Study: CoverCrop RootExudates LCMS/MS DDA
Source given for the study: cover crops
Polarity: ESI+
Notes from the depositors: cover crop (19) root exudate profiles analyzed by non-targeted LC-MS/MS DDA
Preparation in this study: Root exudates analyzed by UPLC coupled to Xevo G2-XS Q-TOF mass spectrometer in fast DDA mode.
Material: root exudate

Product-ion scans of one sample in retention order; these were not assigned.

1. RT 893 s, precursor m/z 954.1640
116.0860 (5)
288.1921 (7)
312.3036 (9)
395.2995 (5)
525.1772 (5)
582.2039 (7)
598.5818 (7)
841.5681 (12)
866.4783 (4)
939.9078 (8)
954.1536 (100)

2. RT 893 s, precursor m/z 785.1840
107.9671 (10)
115.0839 (22)
213.1333 (16)
215.1194 (7)
217.0744 (7)
375.9795 (13)
499.4572 (7)
506.3340 (8)
533.3268 (11)
543.4317 (8)
556.3358 (8)
564.7368 (9)
571.5585 (28)
577.7545 (14)
641.8442 (9)
685.4522 (8)
783.1677 (14)
783.3710 (7)
785.1760 (100)

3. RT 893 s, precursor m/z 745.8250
81.0714 (67)
195.0109 (53)
207.0736 (51)
279.1769 (41)
290.1207 (37)
340.2043 (39)
352.0661 (37)
437.3396 (37)
466.3256 (90)
532.2233 (41)
549.3634 (37)
577.4556 (43)
586.0110 (37)
590.5414 (39)
643.3421 (37)
644.3530 (41)
646.2831 (51)
649.2387 (39)
683.6390 (100)
685.5815 (49)
705.5030 (37)
705.5209 (37)
706.5156 (73)
709.6295 (41)
728.9833 (37)
736.9074 (41)

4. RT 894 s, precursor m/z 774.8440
118.0956 (8)
180.0595 (7)
189.0421 (6)
244.1711 (14)
263.1546 (7)
519.1724 (6)
560.4757 (6)
638.9490 (6)
649.0551 (8)
689.5803 (6)
690.6542 (9)
691.4209 (6)
692.5376 (8)
711.6223 (6)
713.6564 (6)
722.5966 (6)
747.4684 (10)
774.8486 (100)

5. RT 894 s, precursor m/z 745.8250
96.0672 (2)
107.9652 (2)
175.1305 (4)
206.1409 (5)
226.9543 (3)
228.1475 (2)
253.1601 (2)
297.1453 (2)
311.3303 (4)
327.1060 (2)
330.2327 (2)
402.9850 (3)
408.1961 (2)
449.1446 (2)
509.2246 (4)
547.3433 (3)
555.3887 (3)
586.6153 (2)
593.2097 (2)
637.3864 (2)
671.6888 (2)
673.5291 (4)
676.2654 (2)
698.4447 (5)
701.4334 (7)
706.4590 (2)
711.5186 (2)
745.8361 (100)

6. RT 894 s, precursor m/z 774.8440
157.1167 (12)
198.9939 (17)
284.7076 (31)
298.2437 (21)
321.1892 (17)
322.6989 (13)
337.1490 (32)
351.2183 (14)
367.2529 (19)
442.1392 (23)
445.0657 (17)
486.1320 (14)
527.1553 (14)
586.9143 (18)
616.4077 (25)
617.3881 (23)
678.4423 (14)
691.6376 (12)
692.9860 (23)
695.6501 (16)
728.4740 (17)
731.7002 (14)
740.6445 (14)
755.4986 (14)
761.3228 (12)
764.7571 (19)
772.7895 (17)
774.8334 (100)

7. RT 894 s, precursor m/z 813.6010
196.0724 (66)
275.1798 (56)
452.4240 (72)
461.9650 (62)
552.5170 (62)
583.4429 (59)
629.4102 (81)
692.4631 (56)
723.6686 (100)
733.5476 (81)
747.4451 (75)
749.4765 (56)
777.5249 (78)

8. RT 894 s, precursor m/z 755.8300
152.1260 (54)
155.1133 (89)
175.1348 (100)
302.1983 (57)
450.8554 (65)
641.5151 (51)
651.4259 (65)
673.9669 (57)
679.4417 (49)
711.4973 (51)
732.6704 (100)

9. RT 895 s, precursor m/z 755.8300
335.3086 (4)
405.1595 (4)
409.2596 (5)
409.7773 (13)
462.1869 (4)
465.9094 (4)
476.9606 (6)
509.9428 (4)
639.3366 (5)
654.9596 (4)
697.6516 (5)
732.3978 (4)
740.7261 (5)
749.4467 (3)
755.8280 (100)

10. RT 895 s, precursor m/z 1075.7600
231.1613 (100)
277.2034 (47)
284.0473 (35)
334.9103 (35)
356.0840 (37)
431.0909 (74)
675.0359 (71)
711.4779 (39)
712.4907 (45)
742.4984 (39)
950.9805 (39)
953.1895 (45)
1040.7316 (39)
1055.4026 (43)

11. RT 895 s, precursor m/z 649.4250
115.0757 (64)
207.0621 (43)
283.2638 (88)
381.0395 (43)
388.2436 (43)
395.0195 (57)
409.2653 (60)
415.0453 (45)
449.9081 (43)
467.2179 (62)
490.4156 (100)
545.2134 (52)
565.4370 (50)
585.5565 (52)
605.8737 (45)
609.9448 (43)
621.3414 (76)

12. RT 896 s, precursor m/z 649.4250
186.1175 (6)
351.7171 (10)
355.2508 (6)
396.9709 (7)
483.3483 (15)
503.4584 (9)
546.6384 (9)
550.5416 (7)
582.8717 (5)
591.3920 (6)
604.2618 (5)
604.4036 (8)
608.9459 (7)
649.4197 (100)

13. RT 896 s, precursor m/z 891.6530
116.0794 (5)
170.0616 (5)
265.1097 (3)
282.0566 (5)
331.8421 (3)
357.0744 (3)
357.2062 (6)
460.2652 (4)
489.0716 (5)
494.3529 (4)
542.3835 (4)
575.4857 (3)
589.4495 (6)
666.3997 (3)
740.9207 (4)
775.4103 (3)
806.7109 (16)
891.6563 (100)

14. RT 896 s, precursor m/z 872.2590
59.0502 (6)
193.0914 (6)
319.1684 (6)
407.2238 (6)
441.1559 (8)
503.3170 (5)
556.5223 (5)
615.5082 (5)
626.0459 (5)
629.5823 (9)
649.5151 (5)
674.5035 (6)
685.6993 (5)
691.8859 (9)
765.9999 (6)
775.8752 (12)
808.8462 (5)
854.6542 (7)
855.5781 (7)
872.2520 (100)

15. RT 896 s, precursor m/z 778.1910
76.9858 (100)
240.9599 (58)
329.1999 (36)
356.2914 (34)
395.2519 (64)
419.2618 (36)
457.0284 (62)
463.8253 (47)
483.8079 (40)
541.3586 (75)
559.1078 (38)
580.3712 (47)
679.4678 (53)
693.4509 (87)
705.0709 (51)
715.9593 (49)
724.7297 (38)
733.6621 (91)
744.6757 (47)
757.7728 (47)

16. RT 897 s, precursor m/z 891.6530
223.0739 (5)
282.0492 (5)
301.1963 (5)
356.0760 (14)
357.0758 (9)
431.0809 (4)
445.1089 (5)
495.3569 (7)
566.3961 (7)
607.3757 (6)
625.3899 (5)
669.6658 (5)
726.0562 (5)
785.9023 (4)
790.6452 (5)
855.3068 (5)
891.6603 (100)

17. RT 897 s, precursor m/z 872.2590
113.0573 (9)
289.2061 (9)
300.1933 (11)
425.9049 (10)
426.9850 (15)
595.5005 (10)
672.4128 (11)
711.4906 (21)
767.9960 (10)
786.5484 (17)
788.3014 (12)
811.7214 (12)
856.2609 (14)
872.2468 (100)

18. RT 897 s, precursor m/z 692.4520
117.0934 (41)
249.1141 (34)
261.1244 (86)
263.2394 (85)
269.2444 (32)
269.2588 (100)
307.0797 (42)
354.3116 (31)
437.3264 (44)
450.3789 (46)
457.4380 (44)
479.5779 (32)
591.9006 (42)
600.1096 (39)
603.4908 (31)
646.2742 (47)
664.3872 (37)
671.1931 (44)
675.3621 (51)
687.4293 (32)

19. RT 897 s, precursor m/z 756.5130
231.1551 (5)
247.1658 (7)
355.0642 (5)
413.2755 (6)
456.2820 (12)
480.2711 (7)
486.3248 (7)
569.0939 (6)
588.6770 (6)
625.5867 (9)
638.0890 (6)
653.4053 (5)
669.6235 (6)
701.4797 (12)
756.5142 (100)

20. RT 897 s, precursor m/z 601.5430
312.3369 (33)
323.2896 (100)
429.2889 (46)
473.2224 (34)
518.9870 (27)
543.5298 (40)
559.4995 (20)
590.3029 (21)

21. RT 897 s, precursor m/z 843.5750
103.0789 (9)
241.9590 (16)
267.1145 (8)
477.1473 (15)
555.3779 (13)
621.4280 (8)
628.4836 (9)
632.2915 (8)
657.4685 (8)
666.4280 (8)
686.4603 (8)
710.6513 (8)
727.9198 (13)
740.7064 (9)
761.5018 (8)
769.6682 (11)
782.7266 (11)
821.2172 (9)
839.5571 (8)
843.5632 (100)

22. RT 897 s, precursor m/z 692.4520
153.0470 (4)
201.0892 (4)
243.0289 (4)
270.2557 (4)
281.0508 (3)
313.1690 (3)
333.2729 (3)
336.3303 (4)
339.2201 (3)
412.1187 (3)
447.0612 (6)
466.3632 (3)
537.4686 (3)
555.4099 (4)
611.3470 (3)
624.6155 (8)
633.4515 (4)
647.4390 (3)
663.4156 (4)
692.4596 (100)

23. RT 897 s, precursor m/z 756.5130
133.0905 (50)
175.1383 (46)
195.0023 (37)
273.1371 (92)
281.1947 (37)
340.1589 (37)
351.2272 (52)
377.1568 (35)
383.3182 (48)
387.1775 (35)
387.2455 (79)
415.0410 (37)
457.4674 (38)
496.3377 (48)
524.8660 (100)
571.1632 (69)
577.6201 (63)
629.0895 (46)
653.4160 (37)
669.4256 (50)
673.2676 (40)
675.4058 (60)
691.4606 (67)
695.8696 (67)
697.5036 (38)
697.6679 (48)

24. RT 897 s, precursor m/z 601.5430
133.0874 (15)
209.1149 (19)
371.1053 (15)
401.3015 (15)
556.3583 (14)
561.4404 (15)
585.3986 (21)
601.5341 (100)

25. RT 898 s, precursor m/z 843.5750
118.1002 (13)
176.0975 (8)
265.1415 (8)
312.3120 (8)
389.2060 (9)
483.0614 (14)
485.0593 (6)
573.4439 (6)
580.1611 (9)
655.4524 (6)
665.9251 (9)
669.4702 (7)
711.8081 (9)
714.1671 (6)
741.7219 (6)
798.2220 (10)
799.2778 (6)
824.5508 (6)
827.6685 (10)
842.0526 (8)
843.5745 (100)

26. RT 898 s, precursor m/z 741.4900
116.0794 (5)
137.0606 (21)
174.1197 (5)
205.0512 (6)
243.1586 (9)
289.1995 (5)
323.2200 (8)
379.1721 (8)
420.2374 (14)
457.3814 (6)
468.3690 (5)
495.9828 (5)
527.3356 (6)
555.1356 (10)
559.7773 (8)
621.4178 (5)
635.3855 (5)
635.4139 (6)
657.4573 (10)
657.5839 (5)
714.4320 (7)
715.4464 (5)
723.5035 (13)
736.9657 (6)
741.4933 (100)

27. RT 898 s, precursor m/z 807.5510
107.9669 (46)
115.0764 (31)
138.0887 (75)
173.1181 (67)
216.9299 (52)
222.1282 (41)
309.2721 (31)
372.9174 (30)
391.1973 (33)
410.2455 (36)
419.2478 (48)
469.2063 (33)
611.3165 (82)
712.3959 (30)
714.3693 (43)
729.4931 (66)
737.5190 (30)
748.9620 (33)
753.4847 (30)
764.1744 (33)
780.1752 (34)
780.5206 (100)
788.8644 (30)
807.5558 (64)

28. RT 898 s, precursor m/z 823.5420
103.0731 (9)
175.1281 (7)
325.3222 (5)
396.2024 (15)
444.0775 (7)
509.3055 (7)
515.9639 (6)
603.9023 (6)
617.3276 (5)
721.5706 (5)
737.4749 (7)
743.7309 (6)
759.5473 (5)
795.2000 (8)
823.5402 (100)

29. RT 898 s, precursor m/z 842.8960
277.2297 (15)
311.2914 (11)
312.3006 (13)
377.2410 (30)
422.1013 (13)
468.3167 (11)
488.3279 (11)
514.3367 (13)
539.1663 (13)
711.7990 (11)
726.5496 (28)
727.4845 (12)
743.6105 (11)
761.9551 (14)
842.9077 (100)

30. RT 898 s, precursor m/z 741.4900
175.1390 (3)
207.1373 (3)
251.1483 (3)
283.2961 (2)
309.2799 (4)
436.9418 (4)
444.4207 (3)
450.1322 (3)
509.2894 (3)
524.3452 (3)
545.3707 (3)
569.8902 (4)
599.4408 (3)
665.7512 (4)
668.4087 (8)
669.3904 (4)
700.9877 (3)
704.4799 (3)
714.4235 (3)
723.6010 (3)
741.4916 (100)

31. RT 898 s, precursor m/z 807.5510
100.1113 (13)
115.0713 (11)
138.0944 (17)
180.9923 (14)
243.1523 (12)
311.3198 (13)
370.9156 (15)
402.1654 (17)
445.9099 (20)
479.9203 (11)
526.8361 (14)
552.5234 (11)
619.4111 (15)
645.5635 (12)
671.9290 (15)
726.9583 (16)
737.8601 (18)
738.4770 (13)
788.0349 (14)
795.5331 (11)
797.5197 (11)
807.5393 (100)

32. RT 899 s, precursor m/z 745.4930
133.0838 (2)
175.1336 (5)
210.1207 (3)
275.0818 (3)
282.0508 (2)
355.3676 (2)
371.2282 (2)
390.2649 (3)
414.2590 (3)
428.3059 (2)
461.9509 (2)
491.0407 (3)
495.2929 (3)
496.8375 (2)
543.1368 (2)
588.3730 (4)
605.9041 (3)
642.6436 (5)
670.7997 (2)
709.7126 (2)
724.4833 (2)
727.7482 (4)
741.0870 (2)
745.4929 (100)

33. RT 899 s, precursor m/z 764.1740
100.1129 (9)
101.0952 (7)
146.9998 (8)
173.1235 (16)
212.1132 (8)
225.0625 (14)
265.1630 (7)
419.2520 (7)
522.0863 (8)
525.8480 (7)
642.5522 (9)
656.4548 (18)
670.9469 (8)
680.4149 (17)
709.3630 (7)
723.5075 (22)
730.5779 (20)
764.1668 (100)

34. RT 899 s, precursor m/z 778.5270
81.0350 (27)
90.0903 (21)
117.0919 (20)
172.1068 (25)
279.1742 (22)
284.2933 (30)
341.3286 (20)
372.1854 (20)
447.2820 (20)
460.2242 (23)
492.8783 (43)
503.3329 (20)
595.5190 (33)
618.1462 (100)
643.4130 (21)
649.4341 (31)
732.5443 (22)
771.5265 (27)

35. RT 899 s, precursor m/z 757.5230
100.1203 (47)
117.0938 (33)
123.1209 (34)
175.1295 (26)
215.1793 (53)
221.0823 (26)
355.0685 (32)
381.2453 (29)
438.2924 (37)
443.1820 (34)
488.3051 (68)
503.1066 (32)
505.3321 (32)
583.3983 (30)
585.5217 (30)
611.4290 (100)
666.2756 (42)
670.2473 (26)
699.6360 (26)
730.8449 (63)
731.1632 (39)
735.5110 (82)
740.4831 (30)

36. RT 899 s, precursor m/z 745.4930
125.1394 (5)
131.0734 (2)
187.1584 (7)
207.0254 (2)
281.0562 (2)
352.9330 (2)
381.2501 (2)
393.3032 (2)
417.0485 (2)
468.3647 (2)
522.6452 (3)
569.4449 (2)
576.8707 (4)
592.3643 (2)
617.4343 (2)
689.5273 (2)
712.8033 (2)
723.5000 (3)
726.4698 (5)
741.7702 (2)
745.5021 (100)

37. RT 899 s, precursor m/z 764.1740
171.1345 (4)
391.1421 (5)
463.7866 (5)
556.7200 (4)
601.5015 (4)
648.2314 (6)
679.0023 (7)
701.6713 (4)
721.0153 (4)
724.9812 (4)
745.8924 (19)
745.9659 (6)
752.8840 (12)
764.1823 (100)

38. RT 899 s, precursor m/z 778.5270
117.0890 (28)
118.0940 (31)
141.1613 (27)
225.2592 (37)
259.2461 (27)
281.2137 (36)
356.7718 (28)
372.0458 (28)
429.9021 (31)
465.2856 (28)
524.1633 (27)
564.3964 (28)
621.4044 (31)
628.7487 (36)
647.4076 (30)
651.4338 (34)
696.7032 (28)
715.9482 (31)
737.6311 (30)
742.5084 (36)
747.1390 (37)
750.1730 (28)
751.4974 (46)
765.0563 (42)
767.5684 (43)
770.0061 (33)
770.5487 (100)
778.5208 (66)

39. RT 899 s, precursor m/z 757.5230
101.0572 (3)
124.0911 (3)
147.0648 (3)
175.1372 (2)
180.0705 (4)
276.1490 (2)
281.0544 (8)
367.9610 (3)
426.0776 (3)
483.3793 (3)
511.3543 (4)
546.4882 (3)
568.8549 (3)
670.7013 (4)
673.9585 (3)
730.4611 (3)
730.4798 (5)
735.0839 (5)
742.4892 (4)
757.5328 (100)

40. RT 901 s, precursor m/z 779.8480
117.0879 (7)
190.9900 (5)
229.0360 (7)
242.1271 (7)
270.2008 (27)
400.9871 (7)
453.2632 (6)
536.3458 (6)
549.9368 (7)
557.8903 (8)
560.4581 (5)
565.9902 (5)
626.9156 (6)
637.4032 (7)
666.5691 (10)
680.8699 (6)
695.1699 (6)
696.5497 (8)
698.6694 (6)
745.0298 (10)
754.9913 (10)
764.9837 (6)
779.8426 (100)

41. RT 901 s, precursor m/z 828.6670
133.0858 (40)
161.1343 (51)
205.9872 (100)
315.1732 (92)
420.0824 (38)
520.4031 (45)
533.9359 (94)
568.3597 (36)
641.4980 (43)
687.7563 (40)
711.8214 (42)
712.9770 (70)
739.1851 (64)
782.5598 (34)
788.2803 (43)
814.7512 (77)

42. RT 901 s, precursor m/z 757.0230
117.0912 (6)
371.1109 (11)
496.8352 (6)
563.3920 (6)
586.4831 (5)
621.4155 (5)
622.4385 (5)
653.9128 (5)
661.4532 (6)
676.0330 (5)
694.9705 (5)
737.5024 (7)
740.9901 (6)
742.2360 (6)
749.2209 (5)
757.0328 (100)

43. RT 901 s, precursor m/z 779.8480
89.0524 (2)
276.0890 (1)
283.2975 (2)
385.1840 (2)
389.3032 (1)
430.0140 (1)
437.2711 (1)
533.0861 (1)
551.2994 (1)
610.3289 (2)
641.9339 (2)
685.3932 (2)
724.6320 (2)
737.1534 (2)
739.6896 (2)
751.8159 (2)
762.8780 (1)
779.8573 (100)

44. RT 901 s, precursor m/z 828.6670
250.1382 (4)
278.1723 (4)
284.1472 (5)
435.4177 (4)
461.2973 (4)
505.3241 (5)
515.4869 (4)
558.0253 (10)
596.1254 (5)
633.9206 (5)
729.6761 (5)
747.2355 (10)
752.6750 (5)
808.4570 (5)
810.6285 (6)
828.6697 (100)

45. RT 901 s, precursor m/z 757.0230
117.0912 (2)
157.0966 (2)
189.0546 (2)
190.0072 (2)
205.1124 (3)
252.1646 (3)
429.0868 (2)
445.0588 (2)
484.9984 (2)
496.8360 (2)
503.0961 (2)
539.0003 (2)
567.3011 (3)
611.9867 (3)
626.3634 (2)
678.4503 (2)
684.0108 (4)
694.8348 (2)
698.4645 (2)
741.4427 (4)
757.0330 (100)

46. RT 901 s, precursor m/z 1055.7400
663.2244 (13)
765.8283 (12)
839.6055 (28)
903.5858 (15)
972.1807 (17)
995.0710 (11)
999.4000 (12)
1055.7445 (100)

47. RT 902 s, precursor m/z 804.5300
143.1086 (8)
312.3344 (8)
349.1898 (9)
444.1747 (8)
447.3215 (10)
454.7906 (7)
512.9716 (12)
581.3594 (8)
629.1348 (10)
659.6729 (8)
681.4708 (9)
686.9689 (10)
723.6641 (10)
723.9011 (9)
747.4393 (10)
763.8435 (10)
786.6367 (7)
804.5261 (100)

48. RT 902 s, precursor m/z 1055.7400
175.1325 (7)
349.1291 (6)
503.1136 (8)
703.5841 (7)
814.7573 (13)
914.5870 (7)
932.1789 (14)
989.2184 (7)
1035.7008 (8)
1053.5015 (7)
1055.7280 (100)

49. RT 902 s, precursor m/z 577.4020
136.0524 (96)
327.1749 (75)
337.2383 (75)
537.5296 (100)

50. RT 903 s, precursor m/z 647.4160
179.1857 (17)
187.1191 (12)
217.0453 (14)
255.2411 (17)
283.1255 (23)
357.1581 (16)
369.1906 (39)
380.2480 (13)
391.2418 (14)
394.2669 (14)
408.2603 (22)
430.1363 (17)
452.7507 (12)
461.9316 (18)
480.2169 (14)
482.5343 (33)
509.1626 (14)
533.3647 (19)
553.0164 (17)
565.9240 (13)
591.3638 (24)
591.3860 (14)
601.7321 (14)
611.3437 (12)
619.3822 (14)
647.4191 (100)

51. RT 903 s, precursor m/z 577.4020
147.0783 (67)
267.0125 (48)
280.2213 (67)
294.1790 (100)
298.2479 (43)
329.2052 (60)
334.2455 (45)
361.3761 (43)
362.2025 (45)
369.2769 (50)
435.2519 (67)
574.8823 (50)
